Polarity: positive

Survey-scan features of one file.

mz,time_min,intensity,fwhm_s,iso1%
628.146,3.97,3.0e4,2,-
629.633,3.97,1.8e4,3,64
507.115,3.97,1.1e4,2,-
629.890,3.97,9.1e3,2,-
833.170,3.97,7.2e3,2,-
508.114,3.97,6.4e3,2,-
623.637,3.97,5.8e3,2,93
507.319,3.97,5.5e3,2,-
624.867,3.97,5.5e3,2,-
629.387,3.98,2.8e4,2,37
640.392,3.98,2.8e4,2,-
627.899,3.98,2.4e4,2,90
629.139,3.98,2.2e4,2,-
628.648,3.98,1.1e4,2,-
831.186,3.98,9.0e3,2,139
506.916,3.98,8.5e3,2,-
890.645,3.98,8.3e3,3,-
506.125,3.98,5.9e3,2,-
639.157,3.98,3.7e4,2,-
638.906,3.98,2.7e4,2,102
640.141,3.98,2.2e4,2,100
641.636,3.98,1.4e4,2,-
639.655,3.98,1.3e4,2,-
847.509,3.98,1.1e4,2,85
516.122,3.98,1.1e4,2,-
514.933,3.98,1.0e4,2,-
516.714,3.98,1.0e4,2,-
640.897,3.98,1.0e4,2,-
634.900,3.98,1.0e4,2,-
845.858,3.98,9.9e3,3,130
515.130,3.98,7.0e3,1,-
636.134,3.98,5.4e3,1,-
891.004,3.98,5.2e3,4,-
515.920,3.99,1.4e4,2,-
515.721,3.99,1.4e4,2,-
797.113,3.99,1.2e4,3,-
516.916,3.99,1.1e4,2,-
841.447,3.99,1.0e4,2,-
641.894,3.99,9.3e3,2,-
514.731,3.99,8.4e3,2,-
512.516,3.99,7.9e3,2,-
517.120,3.99,6.3e3,1,-
946.372,3.99,5.9e3,2,-
526.505,3.99,5.9e3,2,-
650.161,3.99,4.6e4,2,-
651.400,3.99,3.4e4,2,-
649.911,3.99,3.2e4,2,102
651.152,3.99,2.7e4,2,91
524.728,3.99,2.2e4,3,-
524.929,3.99,1.8e4,2,-
523.735,3.99,1.8e4,2,-
650.664,3.99,1.7e4,2,-
523.939,3.99,1.2e4,2,-
651.902,3.99,1.2e4,2,-
645.903,3.99,1.2e4,2,-
523.538,3.99,1.2e4,2,-
521.323,3.99,1.1e4,1,-
862.185,3.99,9.3e3,2,141
645.650,3.99,7.8e3,2,86
521.119,3.99,7.3e3,2,-
520.129,3.99,6.9e3,1,-
521.521,3.99,6.0e3,1,-
520.535,3.99,5.9e3,1,-
532.745,4.00,2.1e4,2,-
652.646,4.00,1.6e4,3,-
652.393,4.00,1.5e4,2,69
860.532,4.00,1.4e4,2,126
525.723,4.00,1.4e4,2,-
529.925,4.00,1.3e4,2,-
528.934,4.00,8.7e3,2,-
526.708,4.00,7.6e3,2,-
534.930,4.00,6.7e3,1,-
658.151,4.00,5.7e3,1,-
653.881,4.00,5.5e3,2,-
236.999,4.00,5.5e3,4,-
661.169,4.00,5.5e4,2,-
533.532,4.00,4.2e4,2,-
662.408,4.00,4.1e4,2,-
660.917,4.00,3.8e4,2,102
662.158,4.00,3.5e4,2,85
533.332,4.00,3.0e4,2,-
533.737,4.00,2.4e4,2,-
534.523,4.00,2.2e4,1,-
532.340,4.00,2.2e4,2,-
534.325,4.00,2.1e4,2,-
661.669,4.00,1.9e4,2,-
875.203,4.00,1.5e4,2,134
662.908,4.00,1.5e4,2,-
656.912,4.00,1.4e4,2,-
529.135,4.00,1.4e4,2,-
530.125,4.00,1.3e4,2,-
724.423,4.00,1.1e4,3,-
533.936,4.00,1.1e4,2,-
876.860,4.00,1.0e4,3,136
529.341,4.00,1.0e4,2,-
532.943,4.00,9.7e3,2,-
760.579,4.00,8.7e3,17,37
656.656,4.00,8.4e3,2,86
673.413,4.01,5.1e4,2,-
542.338,4.01,4.8e4,2,-
673.165,4.01,4.3e4,2,91
671.925,4.01,4.1e4,2,116
541.348,4.01,4.0e4,2,-
542.138,4.01,3.9e4,2,-
542.539,4.01,3.5e4,2,-
543.330,4.01,3.3e4,2,-
541.548,4.01,2.6e4,2,-
543.130,4.01,2.6e4,2,-
541.148,4.01,2.6e4,2,-
674.653,4.01,2.3e4,2,-
532.547,4.01,2.1e4,3,-
672.677,4.01,2.0e4,2,-
889.885,4.01,1.8e4,3,120
674.910,4.01,1.8e4,2,-
538.931,4.01,1.8e4,2,-
891.536,4.01,1.7e4,2,108
673.913,4.01,1.7e4,2,-
538.143,4.01,1.3e4,2,-
667.915,4.01,1.3e4,2,-
782.571,4.01,6.6e3,2,-
547.315,4.01,6.5e3,2,-
675.897,4.01,6.5e3,2,-
664.884,4.01,6.2e3,2,-
538.514,4.01,5.8e3,2,-
666.389,4.01,5.4e3,2,-
279.093,4.01,5.7e4,2,-
298.042,4.01,4.9e4,2,-
231.907,4.01,9.6e3,50,-
101.950,4.01,9.3e3,73,-
550.153,4.02,5.9e4,2,-
550.941,4.02,5.5e4,2,-
682.928,4.02,5.2e4,2,107
551.344,4.02,4.8e4,2,-
684.170,4.02,4.6e4,2,111
550.355,4.02,4.2e4,2,-
549.951,4.02,4.0e4,2,-
551.938,4.02,3.5e4,3,-
552.334,4.02,2.8e4,2,-
547.736,4.02,2.3e4,2,-
904.558,4.02,2.2e4,2,150
685.914,4.02,2.2e4,2,-
546.748,4.02,2.1e4,2,-
684.918,4.02,2.1e4,2,-
551.545,4.02,1.8e4,2,-
678.921,4.02,1.7e4,2,-
546.944,4.02,1.6e4,2,-
550.555,4.02,1.3e4,2,-
546.548,4.02,1.3e4,2,-
688.650,4.02,1.1e4,2,-
541.748,4.02,1.0e4,2,-
679.172,4.02,9.7e3,2,-
680.149,4.02,8.6e3,2,-
556.121,4.02,7.9e3,2,-
675.643,4.02,7.4e3,2,-
555.121,4.02,6.0e3,2,-
560.940,4.03,5.7e4,2,-
693.934,4.03,5.5e4,2,112
558.757,4.03,5.3e4,2,-
695.174,4.03,5.1e4,2,96
559.157,4.03,4.9e4,2,-
552.132,4.03,4.0e4,2,42
685.668,4.03,3.2e4,3,-
921.222,4.03,3.0e4,2,86
560.350,4.03,2.9e4,2,-
919.228,4.03,2.7e4,3,155
695.926,4.03,2.7e4,2,-
561.925,4.03,2.3e4,2,-
561.344,4.03,2.0e4,3,-
906.214,4.03,1.9e4,2,138
555.347,4.03,1.8e4,1,-
556.342,4.03,1.8e4,2,-
552.921,4.03,1.7e4,2,-
562.125,4.03,1.3e4,2,-
553.320,4.03,1.2e4,2,-
557.322,4.03,1.2e4,2,-
908.195,4.03,9.8e3,2,-
564.928,4.03,9.8e3,2,-
686.648,4.03,8.1e3,2,-
563.926,4.03,8.0e3,2,-
670.406,4.03,7.8e3,2,-
677.397,4.03,7.5e3,2,-
552.718,4.03,7.4e3,2,-
677.148,4.03,6.4e3,2,-
560.743,4.03,3.8e4,2,-
569.152,4.03,3.5e4,2,-
565.345,4.03,3.4e4,2,-
696.669,4.03,3.4e4,2,-
568.165,4.03,2.8e4,2,-
565.148,4.03,2.4e4,1,-
696.924,4.03,2.2e4,1,-
559.358,4.03,2.1e4,3,-
561.722,4.03,1.6e4,2,56
697.657,4.03,1.3e4,1,87
697.906,4.03,1.3e4,1,-
702.162,4.03,1.2e4,2,-
571.130,4.03,1.2e4,2,-
691.155,4.03,1.2e4,1,-
559.547,4.03,1.2e4,2,-
681.399,4.03,1.0e4,2,-
692.419,4.03,1.0e4,4,-
